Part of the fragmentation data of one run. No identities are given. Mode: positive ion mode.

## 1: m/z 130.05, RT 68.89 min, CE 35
| Ion m/z | Rel. Int. |
| ---: | ---: |
| 129.82 | 999 |
| 83.91 | 212 |
| 121.37 | 10 |

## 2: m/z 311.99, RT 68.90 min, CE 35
| Ion m/z | Rel. Int. |
| ---: | ---: |
| 311.90 | 999 |
| 283.87 | 694 |
| 269.78 | 264 |
| 245.93 | 218 |
| 247.91 | 120 |
| 294.10 | 114 |
| 270.79 | 49 |
| 203.85 | 49 |
| 249.03 | 28 |

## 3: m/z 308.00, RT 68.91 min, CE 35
| Ion m/z | Rel. Int. |
| ---: | ---: |
| 307.87 | 999 |
| 279.86 | 640 |
| 243.87 | 361 |
| 265.78 | 288 |
| 201.93 | 97 |
| 244.94 | 62 |
| 290.04 | 53 |
| 209.01 | 35 |
| 207.94 | 27 |

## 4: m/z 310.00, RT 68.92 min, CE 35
| Ion m/z | Rel. Int. |
| ---: | ---: |
| 309.86 | 999 |
| 281.96 | 631 |
| 267.87 | 306 |
| 245.97 | 223 |
| 243.93 | 113 |
| 292.10 | 46 |
| 203.85 | 44 |
| 201.89 | 37 |
| 245.18 | 27 |
| 246.99 | 26 |

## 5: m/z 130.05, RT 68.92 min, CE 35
| Ion m/z | Rel. Int. |
| ---: | ---: |
| 129.83 | 999 |
| 83.90 | 213 |
| 112.03 | 10 |

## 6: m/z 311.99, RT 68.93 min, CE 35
| Ion m/z | Rel. Int. |
| ---: | ---: |
| 311.96 | 999 |
| 283.95 | 826 |
| 269.77 | 283 |
| 245.95 | 265 |
| 294.00 | 188 |
| 248.08 | 153 |
| 247.02 | 51 |
| 270.87 | 45 |
| 295.01 | 43 |
| 205.99 | 39 |
| 203.77 | 36 |
| 210.90 | 36 |

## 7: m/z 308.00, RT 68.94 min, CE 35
| Ion m/z | Rel. Int. |
| ---: | ---: |
| 307.91 | 999 |
| 279.92 | 668 |
| 243.91 | 357 |
| 265.93 | 296 |
| 201.89 | 98 |
| 244.88 | 52 |
| 290.03 | 49 |
| 208.96 | 38 |

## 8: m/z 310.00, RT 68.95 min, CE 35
| Ion m/z | Rel. Int. |
| ---: | ---: |
| 309.87 | 999 |
| 281.97 | 727 |
| 267.86 | 327 |
| 245.92 | 286 |
| 243.89 | 119 |
| 203.82 | 67 |
| 201.87 | 34 |
| 292.12 | 30 |

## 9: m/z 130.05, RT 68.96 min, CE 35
| Ion m/z | Rel. Int. |
| ---: | ---: |
| 129.82 | 999 |
| 83.77 | 200 |
| 121.40 | 11 |
| 109.74 | 11 |

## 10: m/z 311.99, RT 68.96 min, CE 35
| Ion m/z | Rel. Int. |
| ---: | ---: |
| 311.89 | 999 |
| 283.92 | 694 |
| 269.82 | 304 |
| 245.89 | 213 |
| 247.97 | 124 |
| 293.99 | 118 |
| 203.78 | 49 |
| 247.01 | 44 |
| 294.97 | 36 |
| 205.88 | 31 |

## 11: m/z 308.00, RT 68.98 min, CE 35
| Ion m/z | Rel. Int. |
| ---: | ---: |
| 307.89 | 999 |
| 279.85 | 695 |
| 243.93 | 415 |
| 265.91 | 312 |
| 201.88 | 104 |
| 245.02 | 55 |
| 290.11 | 53 |
| 209.01 | 34 |

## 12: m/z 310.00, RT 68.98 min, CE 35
| Ion m/z | Rel. Int. |
| ---: | ---: |
| 309.88 | 999 |
| 281.92 | 615 |
| 267.86 | 291 |
| 245.86 | 257 |
| 243.93 | 102 |
| 203.92 | 66 |
| 292.03 | 47 |
| 247.03 | 34 |

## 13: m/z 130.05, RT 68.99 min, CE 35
| Ion m/z | Rel. Int. |
| ---: | ---: |
| 129.87 | 999 |
| 83.76 | 216 |
| 109.86 | 11 |
| 121.36 | 11 |
| 101.99 | 9 |

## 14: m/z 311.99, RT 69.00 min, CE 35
| Ion m/z | Rel. Int. |
| ---: | ---: |
| 311.92 | 999 |
| 283.93 | 755 |
| 269.84 | 321 |
| 245.97 | 271 |
| 247.96 | 161 |
| 293.99 | 125 |
| 203.88 | 76 |
| 205.79 | 56 |
| 265.91 | 38 |
| 266.93 | 37 |
| 294.97 | 31 |
| 284.97 | 31 |

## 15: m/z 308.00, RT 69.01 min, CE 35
| Ion m/z | Rel. Int. |
| ---: | ---: |
| 307.93 | 999 |
| 279.89 | 625 |
| 243.93 | 369 |
| 265.87 | 265 |
| 201.95 | 77 |
| 245.03 | 55 |
| 290.07 | 41 |
| 208.09 | 38 |
| 208.98 | 28 |

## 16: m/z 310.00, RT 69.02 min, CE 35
| Ion m/z | Rel. Int. |
| ---: | ---: |
| 309.86 | 999 |
| 281.89 | 665 |
| 267.80 | 322 |
| 245.98 | 231 |
| 243.89 | 130 |
| 203.95 | 58 |
| 292.08 | 46 |
| 246.92 | 33 |
| 201.87 | 33 |

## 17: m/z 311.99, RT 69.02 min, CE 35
| Ion m/z | Rel. Int. |
| ---: | ---: |
| 311.94 | 999 |
| 283.97 | 692 |
| 269.91 | 248 |
| 245.97 | 218 |
| 247.90 | 134 |
| 293.94 | 125 |
| 203.85 | 70 |
| 269.30 | 51 |
| 249.05 | 40 |
| 294.91 | 37 |
| 209.96 | 30 |
| 177.00 | 29 |
| 210.82 | 28 |

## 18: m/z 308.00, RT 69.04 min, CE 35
| Ion m/z | Rel. Int. |
| ---: | ---: |
| 307.95 | 999 |
| 279.90 | 655 |
| 243.92 | 394 |
| 265.78 | 290 |
| 201.88 | 95 |
| 289.97 | 59 |
| 245.03 | 55 |
| 208.94 | 34 |

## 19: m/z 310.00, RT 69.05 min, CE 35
| Ion m/z | Rel. Int. |
| ---: | ---: |
| 309.84 | 999 |
| 281.89 | 662 |
| 267.81 | 282 |
| 245.88 | 222 |
| 244.03 | 91 |
| 203.89 | 68 |
| 292.08 | 40 |
| 201.97 | 39 |
| 247.04 | 28 |

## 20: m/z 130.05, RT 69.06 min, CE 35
| Ion m/z | Rel. Int. |
| ---: | ---: |
| 129.83 | 999 |
| 83.76 | 197 |
| 121.36 | 13 |
| 109.72 | 11 |
| 111.93 | 8 |

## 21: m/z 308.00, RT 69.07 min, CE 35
| Ion m/z | Rel. Int. |
| ---: | ---: |
| 307.88 | 999 |
| 279.85 | 597 |
| 243.91 | 297 |
| 265.82 | 274 |
| 201.84 | 80 |
| 290.07 | 44 |
| 245.04 | 43 |
| 208.01 | 29 |
| 208.93 | 28 |

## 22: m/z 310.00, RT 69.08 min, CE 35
| Ion m/z | Rel. Int. |
| ---: | ---: |
| 309.84 | 999 |
| 281.84 | 656 |
| 267.90 | 262 |
| 245.92 | 206 |
| 243.95 | 104 |
| 203.91 | 56 |
| 292.01 | 45 |
| 245.10 | 37 |
| 247.09 | 30 |

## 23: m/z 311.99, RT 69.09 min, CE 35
| Ion m/z | Rel. Int. |
| ---: | ---: |
| 311.89 | 999 |
| 283.94 | 711 |
| 269.78 | 345 |
| 245.95 | 252 |
| 247.97 | 156 |
| 294.02 | 114 |
| 203.91 | 68 |
| 246.99 | 49 |
| 205.90 | 41 |
| 176.84 | 33 |
| 295.04 | 31 |

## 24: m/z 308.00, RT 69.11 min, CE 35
| Ion m/z | Rel. Int. |
| ---: | ---: |
| 307.90 | 999 |
| 279.89 | 665 |
| 243.92 | 339 |
| 265.84 | 265 |
| 201.94 | 72 |
| 290.05 | 47 |
| 244.95 | 45 |

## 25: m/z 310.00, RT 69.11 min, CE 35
| Ion m/z | Rel. Int. |
| ---: | ---: |
| 309.86 | 999 |
| 281.89 | 703 |
| 267.78 | 320 |
| 245.96 | 225 |
| 243.94 | 106 |
| 203.93 | 68 |
| 291.92 | 42 |
| 247.08 | 39 |
| 245.20 | 29 |

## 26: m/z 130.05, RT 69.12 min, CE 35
| Ion m/z | Rel. Int. |
| ---: | ---: |
| 129.79 | 999 |
| 83.79 | 205 |
| 121.34 | 15 |
| 109.74 | 11 |
| 111.95 | 9 |

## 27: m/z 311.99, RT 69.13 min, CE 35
| Ion m/z | Rel. Int. |
| ---: | ---: |
| 311.92 | 999 |
| 283.88 | 707 |
| 269.94 | 261 |
| 245.91 | 248 |
| 247.94 | 126 |
| 294.02 | 90 |
| 203.93 | 65 |
| 114.10 | 35 |
| 205.81 | 34 |
| 253.08 | 32 |
| 269.31 | 31 |
| 270.95 | 30 |
| 253.92 | 29 |

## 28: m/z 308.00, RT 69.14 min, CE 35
| Ion m/z | Rel. Int. |
| ---: | ---: |
| 307.91 | 999 |
| 279.94 | 611 |
| 243.98 | 390 |
| 265.86 | 313 |
| 201.91 | 111 |
| 290.04 | 63 |
| 244.93 | 40 |
| 208.02 | 29 |

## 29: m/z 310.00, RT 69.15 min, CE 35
| Ion m/z | Rel. Int. |
| ---: | ---: |
| 309.91 | 999 |
| 281.87 | 711 |
| 267.81 | 307 |
| 245.92 | 241 |
| 243.92 | 107 |
| 203.92 | 64 |
| 201.92 | 42 |
| 291.99 | 34 |
| 247.03 | 31 |

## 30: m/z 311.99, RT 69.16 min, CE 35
| Ion m/z | Rel. Int. |
| ---: | ---: |
| 311.88 | 999 |
| 283.87 | 759 |
| 269.76 | 352 |
| 245.96 | 197 |
| 293.98 | 140 |
| 247.98 | 116 |
| 203.86 | 68 |
| 295.15 | 36 |
| 247.02 | 34 |

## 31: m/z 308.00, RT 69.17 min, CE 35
| Ion m/z | Rel. Int. |
| ---: | ---: |
| 307.91 | 999 |
| 279.93 | 657 |
| 243.93 | 354 |
| 265.85 | 305 |
| 201.91 | 87 |
| 290.03 | 67 |
| 245.01 | 52 |

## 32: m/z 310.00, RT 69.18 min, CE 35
| Ion m/z | Rel. Int. |
| ---: | ---: |
| 309.93 | 999 |
| 281.86 | 730 |
| 267.76 | 300 |
| 245.93 | 233 |
| 244.01 | 104 |
| 203.74 | 59 |
| 292.05 | 43 |
| 202.02 | 36 |
| 246.96 | 35 |

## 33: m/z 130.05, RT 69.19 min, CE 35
| Ion m/z | Rel. Int. |
| ---: | ---: |
| 129.86 | 999 |
| 83.74 | 214 |
| 121.32 | 18 |
| 109.81 | 15 |

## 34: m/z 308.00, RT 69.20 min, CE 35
| Ion m/z | Rel. Int. |
| ---: | ---: |
| 307.91 | 999 |
| 279.92 | 716 |
| 243.95 | 360 |
| 265.88 | 312 |
| 201.84 | 117 |
| 290.01 | 67 |
| 244.90 | 54 |
| 207.91 | 33 |
| 209.02 | 33 |

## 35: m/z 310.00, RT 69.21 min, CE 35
| Ion m/z | Rel. Int. |
| ---: | ---: |
| 309.91 | 999 |
| 281.88 | 700 |
| 267.82 | 314 |
| 245.99 | 264 |
| 243.88 | 124 |
| 203.89 | 51 |
| 292.09 | 39 |
| 201.94 | 31 |
| 247.02 | 29 |

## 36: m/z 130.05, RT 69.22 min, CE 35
| Ion m/z | Rel. Int. |
| ---: | ---: |
| 129.84 | 999 |
| 83.78 | 196 |
| 121.34 | 11 |
| 101.95 | 9 |

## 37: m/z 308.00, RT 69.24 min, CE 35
| Ion m/z | Rel. Int. |
| ---: | ---: |
| 307.84 | 999 |
| 279.84 | 665 |
| 243.89 | 343 |
| 265.85 | 285 |
| 201.94 | 101 |
| 244.94 | 65 |
| 290.02 | 55 |
| 209.05 | 34 |

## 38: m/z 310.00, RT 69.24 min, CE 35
| Ion m/z | Rel. Int. |
| ---: | ---: |
| 309.89 | 999 |
| 281.90 | 677 |
| 267.90 | 302 |
| 245.96 | 237 |
| 243.97 | 120 |
| 203.96 | 53 |
| 291.93 | 43 |
| 201.96 | 35 |

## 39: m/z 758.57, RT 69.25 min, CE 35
| Ion m/z | Rel. Int. |
| ---: | ---: |
| 496.30 | 999 |
| 711.87 | 394 |
| 502.01 | 328 |
| 280.98 | 319 |
| 436.94 | 302 |
| 351.84 | 298 |
| 367.40 | 260 |
| 722.09 | 214 |
| 432.90 | 199 |
| 699.45 | 194 |
| 719.76 | 193 |
| 704.92 | 174 |
| 685.98 | 159 |
| 713.22 | 140 |
| 339.01 | 132 |
| 310.00 | 132 |
| 441.42 | 123 |
| 702.55 | 119 |

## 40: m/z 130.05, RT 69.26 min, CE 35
| Ion m/z | Rel. Int. |
| ---: | ---: |
| 129.80 | 999 |
| 83.82 | 188 |
| 109.85 | 12 |

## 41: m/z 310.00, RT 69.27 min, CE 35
| Ion m/z | Rel. Int. |
| ---: | ---: |
| 309.92 | 999 |
| 281.90 | 722 |
| 267.86 | 309 |
| 245.89 | 246 |
| 244.01 | 120 |
| 203.83 | 56 |
| 292.01 | 37 |

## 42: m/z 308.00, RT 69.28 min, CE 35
| Ion m/z | Rel. Int. |
| ---: | ---: |
| 307.93 | 999 |
| 279.88 | 634 |
| 243.93 | 346 |
| 265.84 | 300 |
| 201.85 | 94 |
| 290.02 | 61 |
| 244.91 | 47 |
| 208.93 | 36 |
| 208.01 | 26 |

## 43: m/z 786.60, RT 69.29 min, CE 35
| Ion m/z | Rel. Int. |
| ---: | ---: |
| 778.49 | 999 |
| 506.34 | 815 |
| 502.16 | 745 |
| 603.47 | 421 |
| 736.62 | 376 |
| 768.65 | 320 |
| 699.24 | 308 |
| 524.21 | 243 |
| 520.40 | 240 |
| 521.37 | 235 |
| 373.71 | 206 |
| 598.92 | 196 |
| 740.05 | 179 |
| 433.04 | 172 |
| 241.07 | 170 |
| 540.59 | 162 |
| 777.38 | 155 |
| 349.28 | 151 |

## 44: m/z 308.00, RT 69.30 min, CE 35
| Ion m/z | Rel. Int. |
| ---: | ---: |
| 307.95 | 999 |
| 279.88 | 646 |
| 243.97 | 357 |
| 265.86 | 276 |
| 201.82 | 95 |
| 244.98 | 54 |
| 290.08 | 48 |
| 208.07 | 31 |
| 208.95 | 29 |

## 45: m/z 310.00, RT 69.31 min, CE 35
| Ion m/z | Rel. Int. |
| ---: | ---: |
| 309.87 | 999 |
| 281.80 | 688 |
| 267.78 | 277 |
| 245.96 | 237 |
| 243.94 | 111 |
| 203.89 | 58 |
| 201.87 | 34 |
| 246.98 | 32 |
| 291.99 | 29 |

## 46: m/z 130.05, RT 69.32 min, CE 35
| Ion m/z | Rel. Int. |
| ---: | ---: |
| 129.80 | 999 |
| 83.75 | 196 |
| 121.45 | 13 |
| 109.91 | 9 |
| 111.99 | 9 |

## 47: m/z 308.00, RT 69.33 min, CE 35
| Ion m/z | Rel. Int. |
| ---: | ---: |
| 307.87 | 999 |
| 279.86 | 690 |
| 243.92 | 367 |
| 265.80 | 280 |
| 201.92 | 98 |
| 245.08 | 59 |
| 290.07 | 46 |
| 281.02 | 29 |

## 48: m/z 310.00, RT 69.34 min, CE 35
| Ion m/z | Rel. Int. |
| ---: | ---: |
| 309.86 | 999 |
| 281.88 | 679 |
| 267.82 | 264 |
| 245.97 | 226 |
| 243.89 | 105 |
| 203.84 | 62 |
| 201.88 | 36 |
| 292.08 | 32 |

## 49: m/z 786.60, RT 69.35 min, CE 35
| Ion m/z | Rel. Int. |
| ---: | ---: |
| 502.43 | 999 |
| 778.32 | 459 |
| 524.21 | 412 |
| 769.00 | 411 |
| 625.85 | 405 |
| 751.02 | 386 |
| 749.84 | 383 |
| 525.25 | 355 |
| 506.30 | 324 |
| 672.40 | 254 |
| 736.72 | 236 |
| 549.12 | 210 |
| 723.14 | 202 |
| 410.52 | 195 |
| 721.78 | 194 |
| 679.79 | 190 |
| 638.55 | 184 |
| 509.04 | 169 |

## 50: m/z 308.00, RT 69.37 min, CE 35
| Ion m/z | Rel. Int. |
| ---: | ---: |
| 307.91 | 999 |
| 279.91 | 709 |
| 243.92 | 346 |
| 265.85 | 284 |
| 201.87 | 94 |
| 245.02 | 53 |
| 290.10 | 34 |

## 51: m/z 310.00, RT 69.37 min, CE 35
| Ion m/z | Rel. Int. |
| ---: | ---: |
| 309.89 | 999 |
| 281.92 | 667 |
| 267.92 | 291 |
| 245.97 | 224 |
| 243.86 | 129 |
| 203.89 | 67 |
| 291.94 | 41 |
| 245.24 | 33 |
| 201.94 | 29 |
| 246.94 | 27 |

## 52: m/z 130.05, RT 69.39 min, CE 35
| Ion m/z | Rel. Int. |
| ---: | ---: |
| 129.85 | 999 |
| 83.75 | 204 |
| 109.93 | 11 |
| 111.88 | 9 |

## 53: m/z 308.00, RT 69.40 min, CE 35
| Ion m/z | Rel. Int. |
| ---: | ---: |
| 307.90 | 999 |
| 279.89 | 665 |
| 243.90 | 366 |
| 265.90 | 288 |
| 201.87 | 90 |
| 290.03 | 60 |
| 244.97 | 52 |
| 207.96 | 29 |

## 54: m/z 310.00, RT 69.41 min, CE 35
| Ion m/z | Rel. Int. |
| ---: | ---: |
| 309.88 | 999 |
| 281.94 | 684 |
| 267.86 | 318 |
| 245.85 | 247 |
| 243.91 | 122 |
| 203.95 | 67 |
| 292.08 | 41 |

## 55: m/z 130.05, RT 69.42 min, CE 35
| Ion m/z | Rel. Int. |
| ---: | ---: |
| 129.81 | 999 |
| 83.75 | 205 |

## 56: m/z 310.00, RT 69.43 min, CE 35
| Ion m/z | Rel. Int. |
| ---: | ---: |
| 309.94 | 999 |
| 281.94 | 623 |
| 267.82 | 284 |
| 245.98 | 230 |
| 243.92 | 133 |
| 203.88 | 58 |
| 245.16 | 33 |
| 201.94 | 32 |
| 292.03 | 31 |
| 246.90 | 28 |

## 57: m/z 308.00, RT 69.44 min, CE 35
| Ion m/z | Rel. Int. |
| ---: | ---: |
| 307.90 | 999 |
| 279.89 | 623 |
| 243.87 | 354 |
| 265.88 | 286 |
| 201.87 | 87 |
| 244.95 | 57 |
| 289.97 | 56 |
| 209.05 | 30 |

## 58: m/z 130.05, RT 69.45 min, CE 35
| Ion m/z | Rel. Int. |
| ---: | ---: |
| 129.81 | 999 |
| 83.85 | 225 |
| 109.76 | 15 |
| 111.88 | 9 |

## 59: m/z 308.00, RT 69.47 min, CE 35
| Ion m/z | Rel. Int. |
| ---: | ---: |
| 307.91 | 999 |
| 279.90 | 643 |
| 243.91 | 321 |
| 265.85 | 290 |
| 201.86 | 103 |
| 290.06 | 60 |
| 244.94 | 53 |
| 207.94 | 34 |

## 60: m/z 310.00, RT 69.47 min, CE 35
| Ion m/z | Rel. Int. |
| ---: | ---: |
| 309.92 | 999 |
| 281.88 | 657 |
| 267.90 | 330 |
| 245.98 | 244 |
| 243.90 | 114 |
| 203.89 | 67 |
| 291.98 | 37 |
| 246.93 | 34 |
| 201.88 | 28 |

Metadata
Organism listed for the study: Solanum lycopersicum
Mass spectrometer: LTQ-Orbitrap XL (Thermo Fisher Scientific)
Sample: tissue: fruit; organism: Solanum lycopersicum; dev stage: stage 2 fruit; isolate: KTP001
Study: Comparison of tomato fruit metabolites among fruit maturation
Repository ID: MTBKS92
